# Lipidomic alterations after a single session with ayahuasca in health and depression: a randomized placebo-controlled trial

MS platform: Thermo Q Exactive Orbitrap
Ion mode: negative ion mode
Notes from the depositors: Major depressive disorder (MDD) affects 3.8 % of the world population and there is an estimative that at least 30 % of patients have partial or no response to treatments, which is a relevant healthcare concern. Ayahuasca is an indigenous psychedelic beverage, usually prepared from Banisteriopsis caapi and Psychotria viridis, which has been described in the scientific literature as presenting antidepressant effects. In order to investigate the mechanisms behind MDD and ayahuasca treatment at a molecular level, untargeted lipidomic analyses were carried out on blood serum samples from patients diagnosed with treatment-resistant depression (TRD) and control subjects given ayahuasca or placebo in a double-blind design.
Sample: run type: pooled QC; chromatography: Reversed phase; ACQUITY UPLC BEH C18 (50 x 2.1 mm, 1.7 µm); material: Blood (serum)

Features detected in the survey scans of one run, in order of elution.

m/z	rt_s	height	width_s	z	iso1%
203.0295	507	1.3e5	20	-	-
127.0400	507	1.3e5	7	-	-
213.0154	507	1.2e5	4	-	-
859.5336	507	1.2e5	9	-	-
537.4873	508	2.4e5	17	-	-
563.2345	508	2.1e5	4	-	-
625.2362	508	1.4e5	4	-	-
485.2137	508	1.4e5	10	-	-
280.2363	508	1.3e5	7	-	-
125.0431	508	1.2e5	15	-	-
229.0451	508	1.1e5	5	-	-
510.3533	508	1.1e5	5	-	-
387.2032	509	1.3e5	29	-	-
648.5140	509	1.3e5	18	-	-
267.2330	509	2.3e5	18	-	-
532.2865	509	1.4e5	9	-	-
479.3053	509	1.3e5	7	-	-
691.3387	509	1.2e5	7	-	-
298.2470	509	1.2e5	15	-	-
157.0505	509	1.1e5	8	-	-
663.5283	510	2.2e5	15	-	-
463.2932	510	1.9e5	44	-	-
259.1552	510	1.4e5	10	-	-
306.0266	510	1.4e5	8	-	-
301.0107	510	1.2e5	20	-	-
203.9908	511	2.2e5	39	-	-
248.0801	511	2.2e5	12	-	-
215.1289	511	1.8e5	8	-	-
291.0076	511	1.7e5	14	-	-
357.1919	511	1.5e5	48	-	-
301.1296	511	1.3e5	9	-	-
259.1192	511	1.2e5	7	-	-
765.2867	511	2.3e5	9	-	-
257.1031	511	1.8e5	13	-	-
300.0809	511	1.7e5	18	-	-
694.2480	511	1.7e5	4	-	-
269.0131	511	1.2e5	8	-	-
229.1446	511	1.1e5	7	-	-
465.5750	512	4.3e5	9	1	33
216.9916	512	3.0e5	8	-	-
542.3005	512	2.9e5	56	-	-
315.1449	512	1.9e5	19	-	-
565.2674	512	1.7e5	5	-	-
302.9988	512	1.5e5	6	-	-
593.5153	512	1.5e5	11	-	-
327.2539	512	1.3e5	24	-	-
203.0293	512	1.2e5	7	-	-
337.2359	513	3.7e5	34	-	-
460.3306	513	2.8e5	15	-	-
146.0247	513	1.8e5	17	-	-
465.2443	513	1.7e5	8	-	-
255.9489	513	1.1e5	8	-	-
545.2843	514	4.1e5	21	-	-
640.2653	514	1.5e5	10	-	-
364.9856	514	1.5e5	7	-	-
227.0924	514	1.1e5	6	-	-
423.3841	514	3.2e5	30	-	-
227.1654	514	1.5e5	7	-	-
441.0194	514	1.5e5	7	-	-
931.5126	514	1.3e5	7	-	-
359.2079	514	1.2e5	9	-	-
283.1916	514	1.1e5	3	-	-
438.2776	515	1.3e5	7	-	-
466.2821	516	3.7e5	11	-	-
242.1761	516	2.9e5	17	-	-
156.0050	516	1.4e5	5	-	-
376.2960	516	1.4e5	7	-	-
411.3483	516	1.3e5	7	-	-
216.9929	517	3.3e5	12	-	-
371.1708	517	1.7e5	7	-	-
687.5718	517	2.2e5	12	-	-
392.9049	517	1.4e5	7	-	-
509.3340	517	1.3e5	7	-	-
446.2608	517	1.3e5	10	-	-
239.1289	517	1.3e5	23	-	-
360.0163	517	1.2e5	7	-	-
251.1482	517	8.9e4	5	-	-
840.5757	518	3.7e5	27	-	-
417.3406	518	3.3e5	19	-	-
816.5761	518	2.2e5	12	-	-
913.5567	518	1.9e5	7	-	-
408.2866	518	1.9e5	4	-	-
660.5534	518	1.8e5	9	-	-
366.2703	518	1.7e5	9	-	-
853.5341	518	1.7e5	9	-	-
839.5742	518	1.3e5	7	-	-
675.5418	519	2.3e5	11	-	-
687.5425	519	1.9e5	7	-	-
224.0233	519	1.8e5	18	-	-
209.0043	519	1.7e5	30	-	-
245.9968	519	1.2e5	8	-	-
391.3055	519	3.1e5	36	-	-
293.8914	519	1.7e5	12	-	-
625.2866	519	1.4e5	10	-	-
137.0245	519	1.3e5	21	-	-
425.3645	519	1.3e5	8	-	-
677.2919	519	1.2e5	7	-	-
271.1190	520	1.7e5	49	-	-
302.9990	520	1.6e5	6	-	-
465.5823	521	3.5e5	23	-	-
495.3453	521	2.2e5	6	-	-
317.1604	521	2.0e5	23	-	-
200.9450	521	1.3e5	18	-	-
835.5347	522	3.0e5	6	-	-
270.2524	522	2.3e5	21	-	-
418.9136	522	2.0e5	28	-	-
433.3165	522	1.9e5	10	-	-
495.4419	522	1.4e5	9	-	-
327.2540	522	1.3e5	11	-	-
217.0140	522	3.1e5	8	-	-
447.3341	522	2.7e5	27	-	-
548.3143	522	2.5e5	48	-	-
484.3128	522	2.1e5	22	-	-
273.1345	522	2.0e5	32	-	-
377.0034	522	1.6e5	27	-	-
393.1706	522	1.3e5	6	-	-
484.2644	523	3.4e5	29	-	-
517.2798	523	2.2e5	7	-	-
431.2276	523	1.9e5	12	-	-
287.0447	523	1.7e5	9	-	-
371.2081	523	1.5e5	6	-	-
217.0896	523	1.4e5	4	-	-
358.9458	523	1.3e5	3	-	-
178.0954	523	1.2e5	13	-	-
641.2613	524	2.9e5	19	-	-
196.9943	524	2.0e5	11	-	-
257.1395	524	2.0e5	22	-	-
180.0666	524	1.7e5	33	-	-
327.1452	524	1.5e5	7	-	-
465.5664	524	3.1e5	9	-	-
356.9647	524	1.8e5	4	-	-
241.1447	524	1.7e5	22	-	-
241.1810	524	1.5e5	12	-	-
229.1444	524	1.4e5	5	-	-
157.0505	524	1.3e5	4	-	-
259.1190	524	1.2e5	4	-	-
547.2953	525	2.8e5	17	-	-
201.0767	525	2.0e5	8	-	-
370.8694	525	1.8e5	10	-	-
363.0427	525	1.7e5	12	-	-
271.2281	525	1.6e5	42	-	-
445.2432	525	1.3e5	8	-	-
621.2079	526	2.3e5	33	-	-
141.0239	526	2.3e5	16	-	-
329.1606	526	2.3e5	39	-	-
228.2050	526	2.3e5	12	-	-
855.5936	526	2.0e5	4	-	-
298.1566	526	1.9e5	40	-	-
215.1290	526	1.9e5	20	-	-
227.1655	526	1.6e5	12	-	-
123.9020	526	1.5e5	18	-	-
159.1026	526	1.5e5	10	-	-
176.9810	526	1.4e5	12	-	-
127.0400	526	1.4e5	19	-	-
299.1864	526	1.4e5	8	-	-
216.9917	527	3.9e5	12	-	-
465.0493	527	3.2e5	6	-	-
297.2800	527	2.8e5	28	-	-
135.0451	527	2.4e5	11	-	-
299.1498	527	1.9e5	29	-	-
243.1602	527	1.5e5	12	-	-
375.2031	527	1.4e5	11	-	-
285.2074	527	8.9e4	6	-	-
369.3012	527	2.5e5	26	-	-
814.5605	527	2.5e5	17	-	-
731.4775	527	2.1e5	39	-	-
449.0992	527	2.0e5	11	-	-
389.1824	527	2.0e5	11	-	-
495.3178	527	1.8e5	28	-	-
116.2039	527	1.8e5	51	-	-
116.5792	527	1.7e5	64	-	-
558.3026	527	1.7e5	12	-	-
466.0343	527	1.6e5	6	-	-
291.0078	527	1.6e5	6	-	-
387.2032	527	1.5e5	13	-	-
173.0455	527	1.4e5	17	-	-
588.3070	527	1.4e5	5	-	-
445.2674	528	2.7e5	9	-	-
487.2897	528	2.5e5	62	-	-
203.0294	528	2.1e5	25	-	-
264.9462	528	1.3e5	7	-	-
467.2312	528	1.3e5	9	-	-
317.1967	528	1.1e5	9	-	-
509.3572	529	4.0e5	10	-	-
717.4625	529	2.0e5	60	-	-
168.0196	529	1.9e5	31	-	-
126.9050	529	1.5e5	9	-	-
390.9153	529	1.4e5	5	-	-
156.0049	529	1.1e5	9	-	-
387.0259	530	3.3e5	44	-	-
561.3257	530	2.3e5	20	-	-
551.3428	530	1.9e5	15	-	-
415.2333	530	1.5e5	19	-	-
141.0921	530	1.5e5	55	-	-
408.2854	530	1.3e5	5	-	-
627.3410	530	2.2e5	12	-	-
217.1082	530	2.1e5	23	-	-
387.3297	530	1.9e5	11	-	-
141.0616	530	1.8e5	33	-	-
215.0099	530	1.8e5	52	-	-
